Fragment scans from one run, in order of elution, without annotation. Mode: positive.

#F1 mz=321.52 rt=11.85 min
321.52: 100 / 289.47: 99 / 303.53: 32 / 247.41: 29 / 149.28: 28 / 109.21: 20 / 261.44: 19 / 271.44: 18 / 95.18: 17 / 123.24: 17

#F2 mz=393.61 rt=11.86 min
393.62: 100 / 361.56: 17 / 393.65: 16 / 173.54: 9 / 329.50: 9 / 109.21: 5 / 273.38: 5 / 195.32: 5 / 362.56: 4 / 175.29: 4

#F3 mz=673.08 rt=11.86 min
313.58: 100 / 331.61: 58 / 314.59: 23 / 239.47: 23 / 332.62: 14 / 95.18: 9 / 85.11: 8 / 145.19: 7 / 163.22: 7 / 91.13: 6

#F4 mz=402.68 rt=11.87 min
321.52: 100 / 303.50: 51 / 335.55: 26 / 275.47: 23 / 293.50: 22 / 322.53: 21 / 353.58: 20 / 307.53: 11 / 289.47: 11 / 304.50: 10

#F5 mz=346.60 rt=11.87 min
251.45: 100 / 219.39: 77 / 201.36: 69 / 95.18: 28 / 81.15: 25 / 135.25: 24 / 297.50: 22 / 109.21: 22 / 265.44: 21 / 121.22: 18

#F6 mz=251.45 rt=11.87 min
95.18: 100 / 81.15: 74 / 67.12: 66 / 109.21: 59 / 99.08: 58 / 201.36: 48 / 121.22: 33 / 251.45: 33 / 219.39: 33 / 135.25: 29

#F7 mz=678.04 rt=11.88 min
678.04: 100 / 515.83: 13 / 516.83: 3 / 146.85: 1 / 146.86: 1

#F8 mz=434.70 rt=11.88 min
151.23: 100 / 137.20: 86 / 173.54: 82 / 179.28: 72 / 215.34: 67 / 211.34: 58 / 183.28: 54 / 151.26: 53 / 243.40: 53 / 133.23: 52

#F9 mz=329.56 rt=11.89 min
201.36: 100 / 219.39: 89 / 95.18: 89 / 81.15: 85 / 121.22: 85 / 251.45: 84 / 135.25: 65 / 109.21: 64 / 237.46: 52 / 219.43: 45

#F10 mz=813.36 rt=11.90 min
313.58: 100 / 552.05: 39 / 553.06: 26 / 314.59: 24 / 539.82: 15 / 173.54: 10 / 465.71: 8 / 239.47: 7 / 540.83: 5 / 95.18: 4

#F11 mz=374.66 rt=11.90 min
307.53: 100 / 293.47: 90 / 325.56: 64 / 203.33: 63 / 95.18: 49 / 289.50: 44 / 279.51: 44 / 125.22: 42 / 81.15: 39 / 339.59: 38

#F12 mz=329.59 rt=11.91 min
95.18: 100 / 81.15: 93 / 121.22: 82 / 251.45: 81 / 135.25: 81 / 219.39: 67 / 219.43: 66 / 109.21: 63 / 201.36: 58 / 281.49: 54

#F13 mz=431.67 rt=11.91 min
312.61: 100 / 431.67: 97 / 431.82: 62 / 431.63: 56 / 173.54: 36 / 383.62: 33 / 311.60: 29 / 121.22: 28 / 431.70: 23 / 383.56: 20

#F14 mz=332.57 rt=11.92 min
269.44: 100 / 195.37: 22 / 283.47: 20 / 251.41: 19 / 270.45: 13 / 223.39: 12 / 111.15: 11 / 95.18: 5 / 177.34: 5 / 187.33: 4

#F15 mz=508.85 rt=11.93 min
237.46: 100 / 311.57: 83 / 329.60: 78 / 219.43: 47 / 330.60: 23 / 121.22: 22 / 238.46: 22 / 312.57: 22 / 135.25: 21 / 255.48: 16

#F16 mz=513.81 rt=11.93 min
513.81: 100 / 513.76: 10 / 133.23: 4 / 89.15: 3 / 109.21: 3 / 95.18: 3 / 107.19: 3 / 133.22: 3 / 123.20: 3 / 173.54: 3

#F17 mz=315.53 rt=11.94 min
269.44: 100 / 251.41: 77 / 195.37: 52 / 111.15: 32 / 223.39: 24 / 95.18: 23 / 81.15: 19 / 121.22: 18 / 109.21: 14 / 177.34: 13

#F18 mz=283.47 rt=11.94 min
251.41: 100 / 195.37: 51 / 269.44: 47 / 111.15: 43 / 195.29: 42 / 283.47: 31 / 95.18: 27 / 223.39: 26 / 81.15: 23 / 57.13: 20

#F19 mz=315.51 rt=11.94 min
269.44: 100 / 195.37: 33 / 251.41: 30 / 111.15: 27 / 95.18: 21 / 223.39: 17 / 315.51: 14 / 121.22: 13 / 109.21: 12 / 81.15: 12

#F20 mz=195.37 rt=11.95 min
114.08: 100 / 73.01: 27 / 89.15: 25 / 173.54: 23 / 155.14: 20 / 132.10: 14 / 91.04: 14 / 55.11: 10 / 195.33: 9 / 173.55: 9

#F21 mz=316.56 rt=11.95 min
316.61: 100 / 249.43: 33 / 267.46: 17 / 169.27: 17 / 221.41: 16 / 203.38: 10 / 316.63: 9 / 285.49: 7 / 229.35: 7 / 109.21: 7

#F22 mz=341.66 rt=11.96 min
69.14: 100 / 83.17: 88 / 97.20: 81 / 111.23: 73 / 71.16: 59 / 85.19: 39 / 125.26: 22 / 63.09: 11 / 275.47: 10 / 81.15: 8

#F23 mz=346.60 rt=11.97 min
69.14: 100 / 83.17: 87 / 97.20: 87 / 111.23: 81 / 71.16: 62 / 252.45: 43 / 85.19: 38 / 125.26: 28 / 220.40: 19 / 202.37: 17

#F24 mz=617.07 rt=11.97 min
89.15: 100 / 133.22: 58 / 617.07: 55 / 600.03: 41 / 85.19: 24 / 177.29: 18 / 173.54: 15 / 616.92: 15 / 601.04: 14 / 229.44: 13

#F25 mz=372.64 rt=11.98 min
305.51: 100 / 323.54: 61 / 372.73: 51 / 83.17: 51 / 203.33: 42 / 139.25: 42 / 173.54: 41 / 135.25: 37 / 95.18: 35 / 277.49: 35

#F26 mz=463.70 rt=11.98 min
89.15: 100 / 463.73: 69 / 145.27: 44 / 463.76: 30 / 463.69: 19 / 446.70: 11 / 109.21: 10 / 107.19: 9 / 415.62: 9 / 83.17: 9

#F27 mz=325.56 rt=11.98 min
275.47: 100 / 83.17: 46 / 95.18: 44 / 81.15: 42 / 71.16: 41 / 189.30: 37 / 99.18: 33 / 293.50: 31 / 133.23: 27 / 177.30: 27

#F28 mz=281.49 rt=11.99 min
249.43: 100 / 281.49: 55 / 95.18: 23 / 221.41: 20 / 253.47: 20 / 109.21: 19 / 81.15: 18 / 203.38: 14 / 267.46: 14 / 231.40: 11

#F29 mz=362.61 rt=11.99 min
189.30: 100 / 203.33: 71 / 83.17: 44 / 125.22: 39 / 321.52: 36 / 111.19: 30 / 97.20: 30 / 143.25: 19 / 299.55: 19 / 139.21: 19

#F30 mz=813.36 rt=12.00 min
313.58: 100 / 552.05: 37 / 553.06: 27 / 314.59: 26 / 539.82: 14 / 239.47: 7 / 173.54: 7 / 540.83: 4 / 465.71: 4 / 123.24: 3

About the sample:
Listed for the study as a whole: Synechococcus, environmental samples
Instrument: Orbitrap ID-X
Run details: method: Orbitrap ID-X, positive mode, MS2; extract: PPL solid-phase extraction
Dataset: DOM Interlab-LCMS 2021 - lab13
Tags: DOM, Interlab study
